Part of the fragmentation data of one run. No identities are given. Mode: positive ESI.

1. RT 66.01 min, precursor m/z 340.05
331.2541 [62] / 326.2800 [1] / 322.2490 [2] / 322.0347 [9] / 285.2413 [1] / 276.7278 [100] / 267.7227 [3] / 228.1594 [5] / 227.1755 [16] / 210.1490 [25] /
209.1649 [5]

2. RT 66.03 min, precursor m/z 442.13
442.1304 [57] / 424.1199 [3] / 423.1168 [83] / 414.0969 [4] / 414.0808 [5] / 413.1383 [1] / 413.1265 [1] / 413.0955 [100] / 412.0925 [9] / 396.0697 [9] /
395.0845 [13] / 367.0906 [8] / 366.0866 [1] / 332.0749 [3] / 266.0644 [3] / 265.0607 [2] / 203.0532 [9] / 202.0499 [12]

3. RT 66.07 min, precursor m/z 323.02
323.0188 [15] / 305.0276 [22] / 304.0241 [100] / 295.0239 [16] / 251.0340 [13] / 223.0392 [1] / 175.0024 [1]

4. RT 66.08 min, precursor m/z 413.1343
397.0557 [5] / 396.3647 [4] / 396.1273 [37] / 396.0687 [61] / 395.3630 [7] / 395.0667 [100] / 387.0710 [3] / 386.0676 [19] / 385.0817 [13] / 385.0529 [4] /
378.1157 [6] / 369.0797 [16] / 368.0765 [5] / 367.0897 [7] / 354.3562 [24] / 353.3527 [41] / 342.0943 [4] / 342.0779 [4] / 341.0921 [6] / 336.3279 [3] /
324.0852 [3] / 323.0816 [4] / 306.0764 [12] / 304.0244 [3] / 279.0290 [3] / 202.0498 [2] / 175.0027 [10] / 174.0183 [3]

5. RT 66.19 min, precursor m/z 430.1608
418.0872 [2] / 413.0768 [61] / 412.0452 [3] / 402.0606 [2] / 396.0508 [1] / 386.0872 [100] / 320.9191 [5] / 318.9224 [3] / 312.2982 [5] / 311.2945 [22] /
208.9532 [2]

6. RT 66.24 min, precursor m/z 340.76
331.7556 [19] / 331.2540 [65] / 326.2799 [2] / 322.2491 [2] / 322.0345 [10] / 312.0504 [1] / 277.2294 [27] / 276.7277 [100] / 268.2245 [1] / 267.7225 [4] /
228.1593 [6] / 227.1755 [19] / 211.1521 [3] / 210.1489 [29] / 209.1649 [5] / 182.1538 [1]

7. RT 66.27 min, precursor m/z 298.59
290.0822 [8] / 289.0790 [100] / 284.0863 [1] / 280.0970 [3] / 280.0735 [2] / 280.0319 [1] / 271.0612 [1] / 253.1651 [2] / 252.0573 [2] / 244.0599 [1] /
238.0586 [1] / 108.0444 [8] / 93.0572 [4]

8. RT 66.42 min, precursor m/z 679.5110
679.5157 [44] / 663.5133 [4] / 662.5092 [38] / 661.5059 [100] / 644.4990 [3] / 643.4954 [10] / 570.4822 [1] / 569.4788 [4] / 563.4043 [2] / 562.3998 [10] /
561.4161 [2] / 552.4520 [4] / 534.4412 [1] / 471.3576 [2] / 453.3461 [6] / 452.3628 [16] / 437.3233 [1] / 436.3202 [8] / 435.3362 [25] / 417.3254 [2] /
337.2146 [4] / 336.2304 [14] / 335.2466 [2] / 326.2825 [8] / 309.2557 [2] / 226.1930 [3] / 210.1504 [4] / 209.1664 [7]

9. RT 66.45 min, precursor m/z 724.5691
719.9995 [7] / 711.6165 [6] / 707.3521 [7] / 707.0771 [11] / 706.9336 [13] / 706.1550 [13] / 706.0251 [9] / 698.1203 [12] / 679.1259 [9] / 670.0577 [9] /
665.2338 [5] / 645.0179 [11] / 564.1763 [6] / 529.4042 [6] / 524.1168 [100] / 523.1130 [43] / 506.1074 [35] / 505.1021 [19] / 493.8116 [6] / 479.9653 [6] /
459.4732 [6] / 351.0630 [8] / 350.0670 [15] / 325.1986 [6] / 314.7568 [5] / 273.7235 [6] / 253.3064 [6] / 202.1144 [6]

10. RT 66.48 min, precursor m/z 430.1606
413.0521 [11] / 412.1227 [2] / 412.0457 [48] / 412.0107 [4] / 411.0610 [16] / 403.1086 [2] / 403.0641 [6] / 402.0622 [33] / 402.0399 [2] / 401.0492 [13] /
393.0506 [2] / 386.0667 [2] / 385.1029 [25] / 385.0513 [3] / 384.0923 [2] / 384.0499 [9] / 373.0807 [2] / 373.0551 [2] / 368.0766 [4] / 367.0894 [1] /
348.7749 [2] / 342.0182 [5] / 322.0344 [10] / 319.9257 [3] / 311.2944 [100] / 304.0237 [2] / 260.1583 [2] / 120.0232 [2]

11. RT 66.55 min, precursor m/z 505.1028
505.0995 [11] / 496.0973 [2] / 487.3170 [3] / 487.0927 [71] / 486.1065 [14] / 477.1073 [1] / 476.9707 [1] / 476.1166 [2] / 476.1041 [2] / 474.9509 [2] /
473.3015 [1] / 459.0973 [3] / 426.0496 [2] / 412.1007 [4] / 412.0454 [100] / 411.0979 [12] / 411.0613 [5] / 398.0661 [1] / 396.0696 [3] / 395.0665 [5] /
387.2484 [1] / 384.0506 [15] / 369.2384 [1] / 266.0450 [4] / 265.0612 [2] / 238.0502 [2] / 237.0664 [1] / 202.0500 [2]

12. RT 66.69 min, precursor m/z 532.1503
532.1472 [6] / 515.1441 [35] / 515.0862 [3] / 515.0469 [2] / 514.1404 [82] / 505.0011 [3] / 504.9681 [6] / 504.1417 [3] / 488.0970 [4] / 487.0931 [8] /
454.0802 [5] / 451.9188 [1] / 440.0964 [41] / 439.0931 [100] / 426.1165 [3] / 425.1139 [5] / 412.0457 [5]

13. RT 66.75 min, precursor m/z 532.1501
532.1507 [2] / 514.1419 [39] / 514.0781 [4] / 513.1298 [1] / 504.1438 [2] / 503.1364 [6] / 496.0682 [18] / 487.0928 [4] / 469.2818 [2] / 439.0944 [100] /
425.1148 [4]

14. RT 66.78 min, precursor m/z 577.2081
567.3536 [8] / 560.1264 [10] / 559.1432 [21] / 559.1077 [12] / 559.0724 [39] / 532.1522 [100] / 532.0863 [62] / 526.3254 [9] / 514.3097 [39] / 514.0784 [13] /
485.2898 [10] / 484.7757 [11] / 477.3228 [10] / 476.8191 [46] / 476.3173 [47] / 450.6595 [8] / 426.2761 [20] / 425.7756 [32] / 415.3853 [9] / 377.1122 [26] /
376.2689 [17] / 375.7671 [24] / 372.6558 [8] / 322.8708 [9] / 305.7596 [9] / 237.1031 [12] / 226.8291 [7]

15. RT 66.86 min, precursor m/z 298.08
290.0724 [2] / 289.0790 [100] / 288.0714 [6] / 284.0860 [2] / 284.0735 [1] / 283.0800 [2] / 280.2632 [1] / 280.0967 [3] / 280.0322 [3] / 279.0292 [3] /
266.2567 [1] / 265.2531 [1] / 252.0569 [1] / 176.0060 [1] / 175.0026 [7] / 108.0443 [9] / 93.0573 [4]

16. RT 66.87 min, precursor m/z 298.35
298.3468 [100] / 290.0823 [4] / 289.0789 [53] / 288.3076 [1] / 284.0853 [1] / 284.0726 [1] / 281.8561 [1] / 280.8740 [4] / 280.2639 [1] / 280.0967 [2] /
280.0742 [1] / 280.0317 [2] / 270.8722 [5] / 269.8771 [1] / 253.1650 [1] / 252.0580 [1] / 176.0058 [1] / 175.0033 [1] / 161.9842 [1] / 109.0472 [1] /
108.0444 [5] / 93.0572 [2]

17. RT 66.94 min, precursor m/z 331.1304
322.2487 [2] / 313.1205 [1] / 303.0765 [11] / 283.1094 [1] / 275.0680 [92] / 275.0445 [1] / 260.0345 [1] / 248.0344 [3] / 232.0394 [6] / 231.0781 [29] /
227.0468 [12] / 220.0393 [2] / 204.0446 [1] / 202.0499 [6] / 181.0261 [6] / 175.0155 [100]

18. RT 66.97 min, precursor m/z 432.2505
419.0910 [8] / 418.1253 [2] / 418.0873 [3] / 415.1109 [1] / 415.0815 [6] / 409.0158 [1] / 397.9162 [1] / 397.0527 [2] / 388.1969 [100] / 387.1935 [14] /
361.9092 [1] / 360.1622 [1] / 345.7782 [1] / 322.9163 [13] / 320.9193 [13] / 318.9222 [2] / 281.7823 [1] / 258.7588 [1] / 249.0800 [2] / 234.9656 [1] /
229.9341 [1] / 195.1656 [1] / 183.0346 [1] / 176.1004 [1] / 169.7940 [1] / 136.0572 [1] / 126.9678 [1] / 110.9167 [1]

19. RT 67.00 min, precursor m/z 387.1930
370.2419 [100] / 370.0856 [10] / 370.0668 [7] / 369.2384 [65] / 369.0881 [3] / 364.2177 [2] / 360.8232 [2] / 360.0443 [2] / 359.8870 [3] / 356.2262 [21] /
355.2229 [20] / 348.9346 [2] / 338.2156 [22] / 337.2122 [14] / 332.1340 [66] / 331.1302 [24] / 316.8748 [2] / 307.2789 [1] / 280.8295 [2] / 279.0291 [3] /
243.1761 [2] / 236.9944 [2] / 230.1725 [2] / 202.0499 [11] / 199.1334 [2] / 198.7797 [2] / 167.1398 [2] / 98.9499 [1]

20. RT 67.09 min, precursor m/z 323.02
323.0186 [11] / 305.0274 [24] / 304.0240 [100] / 295.0237 [11] / 251.0339 [9] / 175.0020 [1]

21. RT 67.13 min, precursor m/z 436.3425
418.3257 [26] / 417.3225 [27] / 391.3428 [4] / 357.8764 [1] / 337.2316 [67] / 336.2282 [100] / 335.2444 [4] / 326.2801 [4] / 325.2959 [2] / 318.2184 [1] /
309.2539 [3] / 229.1631 [1] / 228.1597 [4] / 227.1949 [17] / 227.1756 [2] / 226.1915 [52] / 211.1523 [5] / 210.1682 [8] / 210.1490 [22] / 209.1650 [23] /
182.1538 [3] / 166.1591 [3]

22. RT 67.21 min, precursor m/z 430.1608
414.0599 [1] / 413.0766 [76] / 412.0454 [5] / 402.0611 [4] / 396.0512 [1] / 386.0871 [100] / 322.0354 [2] / 320.9192 [10] / 318.9221 [5] / 312.2976 [3] /
311.2944 [12] / 208.9533 [2]

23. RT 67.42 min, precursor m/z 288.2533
270.2427 [14] / 227.2006 [100] / 178.0708 [1] / 106.0862 [81] / 88.0756 [12]

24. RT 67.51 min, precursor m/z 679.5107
679.5152 [3] / 662.5086 [20] / 661.5049 [100] / 643.4944 [8] / 569.4781 [4] / 562.3993 [7] / 561.4155 [2] / 552.4517 [4] / 471.3568 [2] / 453.3459 [4] /
452.3623 [13] / 436.3195 [6] / 435.3357 [21] / 417.3250 [2] / 337.2141 [3] / 336.2300 [12] / 335.2463 [1] / 326.2822 [7] / 309.2554 [2] / 226.1927 [3] /
210.1501 [3] / 209.1661 [5]

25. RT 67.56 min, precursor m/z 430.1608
413.1082 [1] / 413.0758 [2] / 413.0514 [4] / 412.1275 [1] / 412.0454 [12] / 412.0136 [2] / 411.0605 [2] / 406.0991 [1] / 403.0620 [2] / 402.0611 [15] /
385.1642 [14] / 385.1030 [100] / 384.0488 [4] / 382.1395 [1] / 368.0763 [13] / 367.2487 [2] / 367.1546 [10] / 367.0924 [2] / 363.9257 [1] / 324.7825 [1] /
322.0342 [3] / 311.2943 [39] / 265.1074 [5] / 241.1992 [1] / 220.2661 [1] / 220.2037 [1] / 211.8025 [1] / 187.8527 [1]

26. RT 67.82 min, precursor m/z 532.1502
532.1462 [3] / 515.1440 [5] / 514.1400 [30] / 514.0752 [9] / 505.0015 [3] / 504.9673 [6] / 504.1412 [3] / 504.1095 [2] / 503.1337 [8] / 496.0663 [43] /
488.0866 [1] / 487.1925 [1] / 487.0916 [8] / 486.0634 [2] / 470.0877 [1] / 469.3167 [2] / 469.2812 [2] / 468.6703 [1] / 454.0799 [4] / 453.0948 [2] /
439.0925 [100] / 425.1132 [5] / 396.1683 [1] / 364.6959 [1] / 205.2440 [1] / 171.9731 [1] / 145.1361 [1] / 138.0571 [1]

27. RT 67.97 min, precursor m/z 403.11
403.1063 [3] / 392.8493 [1] / 388.1162 [2] / 385.2572 [2] / 385.0822 [13] / 375.0588 [2] / 373.0914 [4] / 371.2441 [28] / 370.2418 [29] / 369.2389 [3] /
358.0829 [2] / 358.0557 [100] / 356.2443 [2] / 340.0448 [2] / 339.2184 [5] / 338.2155 [3] / 323.9290 [3] / 294.9910 [2] / 294.9686 [2] / 293.9578 [3] /
250.9086 [1] / 240.7279 [2] / 213.0562 [2] / 206.9594 [1] / 196.7797 [2] / 175.0386 [2] / 140.1178 [1] / 123.8560 [1]

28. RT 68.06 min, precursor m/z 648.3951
634.6356 [4] / 631.1286 [13] / 626.7032 [4] / 604.3420 [6] / 586.3308 [31] / 585.3271 [11] / 579.1047 [5] / 569.8884 [9] / 568.3199 [100] / 567.3172 [32] /
554.6280 [5] / 534.3048 [5] / 484.9632 [4] / 416.2363 [32] / 415.2330 [33] / 398.2249 [19] / 397.2221 [13] / 356.6796 [5] / 352.8103 [5] / 342.1427 [6] /
228.1313 [6] / 227.1277 [5] / 192.9423 [4]

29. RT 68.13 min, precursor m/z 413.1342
397.0721 [10] / 396.4200 [5] / 396.1273 [60] / 396.0693 [76] / 395.1306 [2] / 395.0663 [100] / 386.0691 [9] / 385.1650 [2] / 385.0819 [7] / 385.0548 [3] /
378.1165 [5] / 369.0799 [82] / 368.0764 [13] / 367.0731 [3] / 354.3553 [2] / 353.3524 [4] / 342.0958 [5] / 342.0785 [3] / 341.0916 [7] / 324.0851 [6] /
323.0809 [5] / 306.0758 [8] / 305.1165 [4] / 305.0276 [2] / 304.0251 [2] / 202.0497 [2] / 175.0026 [9] / 174.0191 [3]

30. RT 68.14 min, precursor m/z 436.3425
418.3257 [27] / 417.3224 [30] / 391.3431 [2] / 337.2317 [62] / 336.2282 [100] / 335.2448 [6] / 326.2804 [4] / 325.2960 [1] / 318.2178 [1] / 310.2551 [1] /
309.2537 [3] / 308.2695 [2] / 293.2232 [1] / 229.1632 [1] / 228.1594 [4] / 227.1948 [19] / 226.1915 [51] / 211.1521 [6] / 210.1684 [7] / 210.1489 [21] /
209.1650 [24] / 182.1537 [2] / 166.1595 [2]

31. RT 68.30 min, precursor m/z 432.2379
419.0894 [3] / 418.0866 [12] / 415.0832 [6] / 391.9585 [2] / 388.2028 [19] / 388.1822 [83] / 388.0916 [19] / 387.1775 [8] / 387.0896 [3] / 376.0428 [2] /
370.1718 [9] / 369.1709 [3] / 322.9164 [14] / 320.9189 [18] / 318.9192 [2] / 285.2000 [2] / 280.2286 [2] / 278.1903 [2] / 268.1262 [100] / 267.1228 [78] /
224.7839 [2] / 220.8769 [2] / 210.9503 [4] / 208.9537 [4] / 200.8505 [2] / 180.9268 [2] / 174.0260 [2] / 151.8367 [2]

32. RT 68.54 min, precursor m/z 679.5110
679.5146 [3] / 662.5085 [18] / 661.5048 [100] / 643.4943 [8] / 569.4779 [4] / 562.3993 [8] / 561.4153 [2] / 552.4514 [4] / 471.3564 [2] / 453.3459 [5] /
452.3622 [12] / 436.3193 [6] / 435.3356 [20] / 417.3249 [2] / 337.2140 [3] / 336.2300 [10] / 335.2461 [1] / 326.2821 [6] / 309.2553 [2] / 226.1927 [3] /
210.1501 [3] / 209.1661 [5]

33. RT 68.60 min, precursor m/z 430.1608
414.0537 [2] / 413.0736 [6] / 412.0467 [11] / 410.7081 [1] / 407.6540 [2] / 403.0651 [2] / 402.0606 [11] / 400.6664 [2] / 385.1642 [17] / 385.1031 [100] /
384.0494 [2] / 382.1238 [2] / 368.0767 [13] / 367.2473 [2] / 361.7002 [1] / 331.8629 [2] / 328.2008 [2] / 311.2942 [18] / 286.7303 [2] / 273.7262 [1] /
251.9839 [2] / 193.1758 [2] / 137.9174 [1] / 113.8783 [1] / 106.9162 [1]

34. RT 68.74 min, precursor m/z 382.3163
365.3043 [3] / 364.0817 [71] / 364.0455 [6] / 355.0706 [7] / 354.0249 [16] / 350.0661 [100] / 348.3318 [4] / 339.0155 [4] / 338.0673 [7] / 337.2589 [8] /
337.2224 [29] / 336.0143 [6] / 286.0049 [4] / 252.1091 [4] / 245.1863 [4] / 186.8085 [4] / 175.1329 [30] / 157.8933 [3] / 147.1124 [4] / 143.1293 [3] /
143.0903 [3] / 122.9874 [4] / 110.0395 [3] / 103.0753 [96] / 99.0997 [3]

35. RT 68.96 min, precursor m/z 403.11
385.0826 [10] / 375.0627 [2] / 371.2447 [27] / 370.2421 [14] / 369.2391 [4] / 362.0485 [1] / 358.0559 [100] / 342.0158 [1] / 340.0454 [4] / 339.2181 [3] /
338.2147 [3] / 337.2112 [2] / 333.2207 [2] / 323.9292 [5] / 322.9203 [3] / 321.9303 [3] / 310.3354 [2] / 286.2887 [1] / 269.0453 [1] / 241.1514 [1] /
191.2008 [1] / 134.0922 [1] / 107.0982 [1]

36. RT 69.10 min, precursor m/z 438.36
424.2573 [3] / 424.0923 [12] / 421.0821 [8] / 420.0983 [8] / 419.3306 [6] / 412.0818 [100] / 411.0993 [17] / 411.0608 [11] / 410.0779 [12] / 409.8661 [9] /
408.8715 [3] / 395.1265 [9] / 393.3524 [4] / 393.3106 [12] / 367.0692 [4] / 339.7613 [3] / 339.2369 [4] / 338.2342 [25] / 337.2323 [14] / 335.0287 [3] /
331.0673 [4] / 296.1017 [4] / 287.8209 [3] / 227.1946 [4] / 210.0713 [3] / 118.0235 [3]

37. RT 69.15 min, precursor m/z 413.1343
404.7812 [1] / 397.0707 [4] / 396.1272 [29] / 396.0694 [31] / 395.0664 [16] / 386.0829 [1] / 385.0810 [3] / 379.7423 [1] / 378.1175 [4] / 372.8159 [1] /
369.1266 [3] / 369.0800 [100] / 368.0763 [14] / 354.3528 [1] / 343.0734 [1] / 338.7018 [1] / 324.0846 [2] / 304.0164 [1] / 292.9326 [1] / 253.1448 [1] /
249.1120 [9] / 243.2736 [1] / 235.9583 [1] / 203.1075 [2] / 202.0489 [1] / 137.0547 [1] / 128.0596 [1] / 103.0861 [1]

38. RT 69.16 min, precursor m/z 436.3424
426.9958 [1] / 418.3257 [42] / 417.3224 [26] / 409.8006 [2] / 391.3427 [3] / 337.2316 [100] / 336.2281 [92] / 335.2448 [4] / 328.8656 [1] / 326.2799 [3] /
325.2963 [2] / 310.2571 [2] / 309.2530 [3] / 308.2700 [2] / 265.2164 [3] / 229.1611 [2] / 228.1598 [5] / 227.1949 [24] / 226.1914 [52] / 216.2461 [1] /
211.1522 [8] / 210.1683 [12] / 210.1489 [22] / 209.1649 [30] / 192.1381 [1] / 182.1539 [2] / 166.1586 [2] / 161.0258 [2]

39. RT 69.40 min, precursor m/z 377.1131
349.0818 [100] / 331.0714 [17] / 321.0507 [13] / 303.0398 [3]

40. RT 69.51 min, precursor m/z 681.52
663.5080 [53] / 662.5049 [100] / 645.4981 [2] / 644.4944 [6] / 570.4783 [2] / 564.4054 [2] / 563.3994 [5] / 553.4509 [4] / 472.3573 [3] / 454.3466 [5] /
453.3639 [7] / 452.3598 [3] / 437.3401 [5] / 437.3205 [4] / 436.3368 [36] / 435.3335 [18] / 418.3261 [3] / 338.2165 [2] / 337.2318 [9] / 336.2285 [8] /
327.2842 [4] / 326.2805 [4] / 227.1951 [2] / 226.1916 [3] / 211.1526 [1] / 210.1685 [4] / 210.1490 [2] / 209.1651 [7]

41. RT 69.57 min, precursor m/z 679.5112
679.5149 [13] / 662.5082 [32] / 661.5048 [100] / 644.4980 [2] / 643.4943 [8] / 569.4780 [4] / 563.4039 [1] / 562.3992 [8] / 561.4152 [2] / 552.4513 [4] /
534.4409 [1] / 471.3568 [2] / 453.3456 [5] / 452.3622 [14] / 436.3194 [7] / 435.3355 [22] / 417.3248 [2] / 337.2141 [3] / 336.2300 [12] / 335.2462 [2] /
326.2820 [7] / 309.2553 [2] / 226.1926 [3] / 210.1501 [3] / 209.1661 [6]

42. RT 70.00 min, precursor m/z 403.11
403.1067 [2] / 387.1456 [1] / 385.0818 [9] / 371.2444 [18] / 370.2419 [15] / 369.2382 [2] / 358.0557 [100] / 342.3109 [2] / 340.0436 [3] / 339.2178 [3] /
338.2158 [2] / 312.8179 [1] / 303.7543 [1] / 303.7072 [2] / 293.9578 [2] / 281.3387 [1] / 271.9521 [1] / 256.2917 [2] / 214.0183 [1] / 193.1104 [2] /
173.0908 [1] / 165.0505 [1]

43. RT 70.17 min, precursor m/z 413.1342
404.7800 [2] / 397.0704 [3] / 396.1275 [28] / 396.0696 [24] / 395.0665 [12] / 386.0837 [2] / 378.1161 [3] / 369.1280 [2] / 369.0800 [100] / 369.0547 [2] /
369.0453 [2] / 368.0764 [13] / 342.0966 [1] / 308.7238 [1] / 306.9398 [1] / 306.0757 [2] / 303.7809 [1] / 265.8591 [1] / 249.1122 [2] / 248.0639 [1] /
219.8269 [1] / 175.0025 [1] / 170.9162 [1] / 131.0654 [1] / 126.8812 [1] / 124.1088 [1] / 122.0974 [1] / 107.0112 [1]

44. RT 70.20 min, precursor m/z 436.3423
418.3255 [45] / 417.3219 [15] / 398.7870 [2] / 391.2805 [3] / 337.2314 [100] / 336.2281 [76] / 326.8253 [2] / 326.2804 [4] / 325.0660 [2] / 309.2530 [5] /
276.0337 [2] / 265.2161 [3] / 228.1591 [5] / 227.1948 [34] / 226.1913 [50] / 211.1521 [7] / 210.1682 [13] / 210.1489 [28] / 209.1649 [25] / 207.7561 [2] /
193.2318 [2] / 192.1388 [2] / 176.0278 [2] / 126.9333 [2] / 124.0027 [2] / 115.0621 [2]

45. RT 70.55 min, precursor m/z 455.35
438.0718 [1] / 437.3393 [100] / 436.3365 [66] / 435.3328 [5] / 427.0927 [5] / 427.0561 [4] / 419.3291 [2] / 418.3263 [4] / 344.3116 [1] / 338.2344 [5] /
337.2316 [14] / 336.2281 [5] / 327.2832 [2] / 227.1949 [5] / 226.1914 [5] / 211.1723 [1] / 211.1524 [4] / 210.1683 [15] / 210.1490 [4] / 209.1650 [15]

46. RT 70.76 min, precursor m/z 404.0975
395.1737 [6] / 392.9336 [7] / 390.8620 [7] / 390.0350 [6] / 386.0884 [8] / 386.0661 [13] / 385.3108 [6] / 374.9350 [7] / 372.2456 [11] / 371.2441 [25] /
359.0594 [100] / 358.0566 [16] / 346.8746 [7] / 330.9655 [6] / 306.9702 [6] / 300.2294 [7] / 276.0642 [6] / 202.0638 [6] / 144.0376 [7] / 133.0625 [6] /
118.0712 [5] / 109.9797 [7]

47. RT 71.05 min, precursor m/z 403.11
385.0816 [12] / 376.2031 [2] / 371.2447 [13] / 370.2427 [8] / 369.2368 [2] / 358.0558 [100] / 340.0461 [3] / 339.2180 [2] / 330.3803 [1] / 329.7339 [1] /
314.7430 [2] / 293.9819 [1] / 282.8029 [1] / 246.2443 [1] / 244.1166 [2] / 206.8522 [1] / 159.9131 [1] / 117.9727 [1] / 105.0828 [1] / 104.9990 [1] /
101.0069 [1]

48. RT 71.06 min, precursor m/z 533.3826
523.4184 [6] / 516.0820 [40] / 515.1423 [16] / 515.0867 [18] / 506.0963 [9] / 505.0042 [10] / 504.9667 [18] / 497.0696 [65] / 495.5295 [6] / 489.0959 [8] /
488.0961 [35] / 455.0912 [6] / 454.0793 [16] / 441.0965 [9] / 440.0959 [100] / 439.0934 [24] / 425.1108 [7] / 417.3005 [6] / 410.9969 [5] / 391.8647 [7] /
342.1517 [6] / 326.4023 [6] / 291.2174 [6] / 279.3224 [7] / 249.0027 [6] / 213.2495 [7] / 191.8527 [6] / 153.8049 [6]

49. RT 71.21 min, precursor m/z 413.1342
397.0724 [4] / 396.1274 [20] / 396.0698 [19] / 395.0656 [4] / 386.0830 [2] / 378.1167 [3] / 369.1283 [1] / 369.0801 [100] / 368.0766 [13] / 323.6653 [1] /
306.0773 [2] / 252.2614 [1] / 115.8413 [1] / 115.1310 [1]

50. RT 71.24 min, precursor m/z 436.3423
423.0646 [2] / 418.3254 [39] / 417.3226 [8] / 413.0133 [2] / 391.3097 [3] / 391.2860 [4] / 375.7425 [2] / 337.2315 [100] / 336.2281 [55] / 327.2811 [2] /
248.9434 [2] / 239.1613 [2] / 229.1626 [3] / 227.1947 [23] / 226.1913 [36] / 211.1521 [9] / 210.1683 [13] / 210.1489 [27] / 209.1651 [21] / 184.9739 [2] /
177.8316 [2] / 154.1797 [2] / 125.9065 [2] / 120.0278 [2]

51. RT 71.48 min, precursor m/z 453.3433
436.3365 [52] / 435.3330 [100] / 418.3258 [2] / 417.3223 [5] / 343.3071 [2] / 337.2315 [6] / 336.2281 [21] / 335.2439 [2] / 326.2801 [2] / 228.1592 [2] /
227.1949 [2] / 226.1914 [10] / 211.1523 [1] / 210.1682 [5] / 210.1489 [7] / 209.1649 [33]

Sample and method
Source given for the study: environmental samples
Mass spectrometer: LTQ Orbitrap Velos Pro
Run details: setting: Laurel stream; microcosm type: biotic; time: day 28; treatment: DBNPA biocide; health: hydraulic fracturing impacted; material: stream water
Data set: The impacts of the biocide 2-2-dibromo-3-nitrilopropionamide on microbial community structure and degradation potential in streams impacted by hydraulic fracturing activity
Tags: DBNPA, small molecule, bromine, stream water, fracking, metabolite
Accession: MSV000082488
